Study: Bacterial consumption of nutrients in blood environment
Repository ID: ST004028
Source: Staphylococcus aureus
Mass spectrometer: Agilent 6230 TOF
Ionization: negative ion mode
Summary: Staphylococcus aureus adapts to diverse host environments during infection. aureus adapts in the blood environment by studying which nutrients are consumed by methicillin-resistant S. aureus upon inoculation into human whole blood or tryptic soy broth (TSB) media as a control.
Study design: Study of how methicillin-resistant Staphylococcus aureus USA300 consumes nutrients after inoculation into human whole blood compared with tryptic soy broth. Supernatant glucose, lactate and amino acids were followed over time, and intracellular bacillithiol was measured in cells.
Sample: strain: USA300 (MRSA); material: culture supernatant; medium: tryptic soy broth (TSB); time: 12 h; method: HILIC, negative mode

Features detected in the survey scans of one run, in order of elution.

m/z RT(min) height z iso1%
475.199 1.40 2.3e4 - -
364.139 1.40 1.6e4 - -
327.085 1.40 1.6e4 - -
299.079 1.40 1.4e4 - -
296.060 1.40 1.3e4 - -
584.251 1.40 1.1e4 - -
337.113 1.40 1.1e4 - -
560.191 1.40 1.0e4 - -
525.164 1.40 9.7e3 - -
481.157 1.40 9.5e3 - -
566.189 1.40 8.9e3 - -
441.201 1.40 8.6e3 - -
414.108 1.40 8.3e3 - -
703.262 1.40 8.0e3 - -
447.165 1.40 7.7e3 - -
600.227 1.40 7.1e3 - -
796.305 1.40 7.0e3 - -
441.117 1.40 6.4e3 - -
872.315 1.40 6.3e3 - -
495.140 1.42 1.1e4 - -
502.197 1.42 9.6e3 - -
488.187 1.42 8.1e3 - -
448.142 1.42 7.8e3 - -
426.141 1.42 7.4e3 - -
260.077 1.44 1.5e4 - -
660.209 1.44 6.6e3 - -
514.109 1.45 4.2e4 - -
383.116 1.45 2.2e4 - -
201.052 1.45 1.2e4 - -
208.028 1.45 9.4e3 - -
686.185 1.45 6.6e3 - -
276.099 1.47 3.3e4 - -
383.059 1.47 3.1e4 - -
459.155 1.47 2.6e4 - -
339.033 1.47 2.4e4 - -
190.033 1.47 2.0e4 - -
190.066 1.47 1.9e4 - -
571.496 1.47 1.8e4 1 42
245.073 1.47 1.4e4 - -
626.172 1.47 1.4e4 - -
225.042 1.47 8.5e3 - -
489.179 1.47 7.8e3 - -
298.057 1.47 7.4e3 - -
520.169 1.47 7.3e3 - -
313.065 1.49 4.0e4 - -
281.086 1.49 3.3e4 - -
325.182 1.49 2.1e4 - -
202.035 1.49 1.6e4 - -
222.042 1.49 1.5e4 - -
212.034 1.50 3.2e4 - -
424.161 1.50 2.9e4 - -
202.068 1.50 2.1e4 - -
668.240 1.50 2.1e4 - -
305.089 1.50 1.9e4 - -
403.076 1.50 1.7e4 - -
429.152 1.50 1.7e4 - -
401.067 1.50 1.3e4 - -
168.017 1.50 1.2e4 - -
214.031 1.50 1.2e4 - -
384.095 1.50 1.1e4 - -
385.076 1.50 1.1e4 - -
306.078 1.50 1.1e4 - -
153.867 1.50 8.7e3 - -
479.160 1.52 3.9e4 - -
329.013 1.52 2.7e4 - -
653.218 1.52 2.5e4 - -
232.048 1.52 1.4e4 - -
435.148 1.52 1.2e4 - -
415.097 1.52 1.2e4 - -
451.154 1.54 4.5e4 - -
535.189 1.54 4.3e4 - -
280.092 1.54 4.2e4 - -
138.982 1.54 3.2e4 - -
557.239 1.54 3.2e4 - -
132.029 1.54 2.5e4 - -
735.283 1.54 2.5e4 - -
229.042 1.54 2.0e4 - -
576.227 1.54 1.9e4 - -
314.098 1.54 1.7e4 - -
337.056 1.54 1.5e4 - -
301.030 1.54 1.1e4 - -
289.100 1.55 3.9e4 - -
461.179 1.55 3.9e4 - -
768.344 1.55 3.8e4 - -
194.996 1.55 3.3e4 - -
599.271 1.55 3.2e4 - -
113.936 1.55 2.9e4 - -
703.276 1.55 2.5e4 - -
344.116 1.55 2.4e4 - -
466.156 1.55 2.3e4 - -
387.158 1.55 2.3e4 - -
317.101 1.55 2.0e4 - -
207.993 1.55 1.9e4 - -
523.186 1.55 1.7e4 - -
478.179 1.55 1.7e4 - -
79.957 1.55 1.6e4 - -
380.118 1.55 1.6e4 - -
274.071 1.55 1.5e4 - -
333.096 1.55 1.4e4 - -
800.339 1.55 1.2e4 - -
307.109 1.55 1.2e4 - -
415.177 1.55 1.1e4 - -
163.059 1.57 4.6e4 - -
459.161 1.57 4.2e4 - -
580.200 1.57 3.9e4 1 35
110.975 1.57 3.7e4 - -
182.997 1.57 3.0e4 - -
262.060 1.57 2.9e4 - -
490.184 1.57 2.9e4 - -
394.120 1.57 2.8e4 - -
245.075 1.57 2.2e4 - -
151.006 1.57 2.1e4 - -
592.213 1.57 2.0e4 1 48
437.132 1.57 2.0e4 - -
507.175 1.57 1.9e4 - -
290.093 1.57 1.6e4 - -
553.289 1.57 1.4e4 - -
183.975 1.57 1.2e4 - -
219.054 1.57 1.2e4 - -
471.172 1.59 4.5e4 - -
585.260 1.59 4.1e4 - -
687.265 1.59 4.1e4 - -
406.142 1.59 3.9e4 - -
566.185 1.59 3.6e4 - -
395.114 1.59 3.5e4 - -
431.176 1.59 3.4e4 - -
509.175 1.59 2.2e4 - -
425.137 1.59 2.1e4 - -
338.975 1.59 1.9e4 - -
567.198 1.59 1.9e4 - -
185.993 1.59 1.8e4 - -
409.130 1.59 1.6e4 - -
510.180 1.59 1.5e4 - -
368.102 1.59 1.5e4 - -
657.290 1.59 1.1e4 - -
180.008 1.59 1.1e4 - -
638.226 1.59 1.1e4 - -
607.228 1.59 1.0e4 - -
633.254 1.59 9.3e3 - -
403.067 1.59 8.9e3 - -
285.072 1.60 3.6e4 - -
184.018 1.60 3.6e4 - -
475.192 1.60 3.0e4 - -
433.182 1.60 1.7e4 - -
156.014 1.60 1.2e4 - -
565.184 1.60 1.0e4 - -
312.158 1.60 9.6e3 - -
158.043 1.60 9.1e3 - -
391.068 1.62 4.4e4 - -
239.983 1.62 4.1e4 - -
420.073 1.62 2.6e4 - -
486.107 1.62 2.4e4 - -
446.095 1.62 2.1e4 - -
384.102 1.62 1.7e4 - -
387.063 1.62 1.5e4 - -
613.154 1.62 1.5e4 - -
423.141 1.62 1.4e4 - -
137.970 1.62 1.4e4 - -
130.956 1.62 1.3e4 - -
140.931 1.62 9.2e3 - -
508.113 1.64 4.5e4 - -
428.098 1.64 3.5e4 - -
571.135 1.64 3.4e4 - -
347.031 1.64 2.8e4 - -
336.993 1.64 2.4e4 - -
239.040 1.64 2.3e4 - -
257.940 1.64 2.2e4 - -
551.155 1.64 2.1e4 - -
195.992 1.64 1.8e4 - -
309.023 1.64 1.7e4 - -
574.131 1.64 1.5e4 - -
304.967 1.64 1.4e4 - -
449.058 1.64 1.1e4 - -
651.258 1.64 8.8e3 - -
249.967 1.64 8.2e3 - -
481.144 1.64 7.1e3 - -
412.881 1.65 3.7e4 - -
555.177 1.65 3.2e4 - -
180.838 1.65 2.9e4 - -
203.066 1.65 2.9e4 - -
470.092 1.65 2.5e4 - -
208.952 1.65 2.4e4 - -
233.947 1.65 1.9e4 - -
413.083 1.65 1.7e4 - -
707.264 1.65 1.7e4 - -
314.904 1.65 1.7e4 - -
212.910 1.65 1.6e4 - -
435.048 1.65 1.3e4 - -
398.103 1.65 1.3e4 - -
658.166 1.65 1.3e4 - -
510.859 1.65 1.2e4 - -
176.934 1.65 1.2e4 - -
443.016 1.65 1.1e4 - -
630.817 1.65 1.1e4 - -
532.840 1.65 1.0e4 - -
654.228 1.65 7.2e3 - -
225.085 1.67 2.5e4 - -
360.035 1.67 2.1e4 - -
540.203 1.67 1.7e4 - -
159.964 1.67 1.6e4 - -
375.057 1.67 1.4e4 - -
1017.975 1.67 1.3e4 - -
843.249 1.67 9.1e3 - -
640.216 1.67 7.4e3 - -
831.268 1.67 7.1e3 - -
252.905 1.67 6.5e3 - -
670.199 1.67 5.5e3 - -
1055.882 1.69 4.4e4 - -
572.990 1.69 3.7e4 - -
558.975 1.69 2.8e4 - -
224.027 1.69 2.3e4 - -
380.041 1.69 1.9e4 - -
1057.883 1.69 1.9e4 - -
278.990 1.69 1.7e4 - -
1056.933 1.69 1.4e4 - -
656.951 1.69 1.2e4 - -
692.951 1.69 1.1e4 - -
294.994 1.69 1.1e4 - -
670.970 1.69 9.9e3 - -
678.935 1.69 8.7e3 - -
221.032 1.69 8.1e3 - -
837.397 1.69 7.8e3 - -
581.165 1.69 6.8e3 - -
175.982 1.69 5.8e3 - -
495.141 1.70 3.7e4 - -
456.114 1.70 3.5e4 - -
345.045 1.70 3.0e4 - -
475.014 1.70 2.3e4 - -
719.082 1.70 1.9e4 - -
363.104 1.70 1.9e4 - -
460.998 1.70 1.8e4 - -
497.134 1.70 1.8e4 - -
394.056 1.70 1.6e4 - -
703.227 1.70 1.6e4 - -
717.239 1.70 1.6e4 - -
569.172 1.70 1.1e4 - -
733.099 1.70 1.1e4 - -
435.113 1.70 9.1e3 - -
568.171 1.70 8.5e3 - -
569.243 1.70 7.9e3 - -
496.996 1.70 5.8e3 - -
331.031 1.72 2.2e4 - -
377.037 1.72 1.7e4 - -
381.058 1.72 1.7e4 - -
363.022 1.72 1.6e4 - -
597.285 1.72 1.4e4 - -
839.040 1.72 1.1e4 - -
705.066 1.72 1.0e4 - -
481.157 1.72 1.0e4 - -
480.173 1.72 9.0e3 - -
635.122 1.72 8.4e3 - -
741.064 1.72 8.3e3 - -
266.967 1.74 3.5e4 - -
317.049 1.74 2.2e4 - -
621.106 1.74 2.0e4 - -
715.278 1.74 1.9e4 1 41
154.927 1.74 1.8e4 - -
512.161 1.74 1.7e4 - -
207.810 1.74 1.4e4 - -
537.141 1.74 1.4e4 - -
630.190 1.74 1.2e4 - -
607.091 1.74 9.3e3 - -
832.273 1.74 6.0e3 - -
422.068 1.74 5.8e3 - -
231.097 1.75 3.8e4 - -
437.141 1.75 3.7e4 - -
153.867 1.75 3.3e4 - -
155.865 1.75 2.3e4 - -
209.807 1.75 2.0e4 - -
336.050 1.75 1.6e4 - -
466.155 1.75 1.5e4 - -
423.130 1.75 1.5e4 - -
439.135 1.75 1.4e4 - -
193.068 1.75 1.1e4 - -
211.804 1.75 1.1e4 - -
84.976 1.75 1.1e4 - -
436.141 1.75 9.7e3 - -
478.207 1.77 3.2e4 - -
337.071 1.77 2.7e4 - -
173.835 1.77 2.6e4 - -
431.177 1.77 2.5e4 - -
337.111 1.77 2.1e4 - -
491.177 1.77 1.9e4 - -
299.077 1.77 1.7e4 - -
287.002 1.77 1.5e4 - -
346.111 1.77 1.3e4 - -
383.127 1.77 1.1e4 - -
610.188 1.77 6.5e3 - -
1021.600 1.77 5.4e3 - -
508.213 1.79 3.8e4 - -
255.056 1.79 3.7e4 - -
322.099 1.79 2.7e4 - -
201.801 1.79 2.1e4 - -
298.138 1.79 2.1e4 - -
484.206 1.79 1.9e4 - -
290.087 1.79 1.9e4 - -
202.093 1.79 1.8e4 - -
443.185 1.79 1.4e4 - -
96.921 1.79 1.1e4 - -
490.172 1.79 9.9e3 - -
193.815 1.79 8.4e3 - -
493.171 1.79 7.7e3 - -
434.180 1.79 5.2e3 - -
265.058 1.80 4.4e4 - -
195.049 1.80 3.3e4 - -
173.055 1.80 2.7e4 - -
1053.870 1.80 2.6e4 - -
187.019 1.80 2.5e4 - -
405.152 1.80 2.2e4 - -
374.146 1.80 2.1e4 - -
162.838 1.80 2.0e4 - -
160.841 1.80 1.9e4 - -
796.313 1.80 1.7e4 - -
601.254 1.80 1.1e4 - -
350.111 1.80 9.6e3 - -
624.198 1.80 7.2e3 - -
424.137 1.82 4.3e4 - -
94.980 1.82 4.1e4 - -
138.979 1.84 4.1e4 - -
515.057 1.84 4.1e4 - -
935.339 1.84 3.9e4 - -
404.996 1.84 3.3e4 - -
844.240 1.84 2.8e4 - -
330.050 1.84 2.0e4 - -
953.348 1.84 1.7e4 - -
686.174 1.85 3.4e4 - -
315.056 1.85 2.6e4 - -
759.224 1.85 2.6e4 - -
599.124 1.85 2.4e4 - -
555.169 1.85 2.3e4 - -
316.036 1.85 1.9e4 - -
856.226 1.85 1.8e4 1 41
294.994 1.85 1.6e4 - -
480.081 1.85 1.4e4 - -
363.029 1.85 1.0e4 - -
476.106 1.85 1.0e4 - -
271.033 1.85 9.3e3 - -
362.027 1.85 8.5e3 - -
695.258 1.85 5.3e3 - -
263.016 1.87 4.5e4 - -
992.266 1.87 3.4e4 1 43
698.228 1.87 3.0e4 1 39
386.034 1.87 2.7e4 - -
382.100 1.87 2.0e4 - -
670.172 1.87 1.4e4 - -
407.129 1.87 1.3e4 - -
436.148 1.87 1.2e4 - -
613.141 1.87 1.2e4 - -
566.213 1.87 1.1e4 - -
542.165 1.87 1.0e4 - -
538.184 1.87 9.4e3 - -
491.230 1.87 8.0e3 - -
1112.225 1.87 7.4e3 - -
640.209 1.87 6.9e3 - -
742.039 1.87 6.8e3 - -
430.086 1.87 6.4e3 - -
141.923 1.87 5.8e3 - -
612.193 1.87 5.4e3 - -
79.957 1.87 5.2e3 - -
360.033 1.89 3.5e4 - -
397.069 1.89 3.2e4 - -
1065.925 1.89 2.4e4 - -
1090.243 1.89 2.0e4 1 50
568.165 1.89 1.9e4 - -
487.124 1.89 1.8e4 - -
585.107 1.89 1.6e4 - -
511.164 1.89 1.6e4 - -
444.090 1.89 1.3e4 - -
383.096 1.89 1.1e4 - -
658.174 1.89 1.1e4 - -
375.110 1.89 9.3e3 - -
534.127 1.89 9.0e3 - -
505.246 1.89 7.9e3 - -
326.042 1.89 6.5e3 - -
400.076 1.89 6.5e3 - -
338.991 1.89 6.4e3 - -
414.083 1.89 6.2e3 - -
521.203 1.89 6.0e3 - -
266.966 1.90 3.7e4 - -
409.144 1.90 3.7e4 - -
238.986 1.90 2.7e4 - -
442.095 1.90 2.4e4 - -
115.920 1.90 2.4e4 - -
501.138 1.90 1.9e4 1 31
544.995 1.90 1.8e4 - -
642.971 1.90 1.4e4 - -
133.923 1.90 1.3e4 - -
271.992 1.90 1.2e4 - -
399.081 1.90 1.1e4 - -
557.138 1.90 1.0e4 - -
447.022 1.90 8.6e3 - -
460.102 1.90 8.3e3 - -
116.926 1.90 7.5e3 - -
596.213 1.90 7.0e3 - -
458.013 1.90 6.7e3 - -
363.109 1.90 5.9e3 - -
262.058 1.90 5.6e3 - -
479.025 1.90 5.6e3 - -
880.315 1.90 5.3e3 - -
541.248 1.90 5.2e3 - -
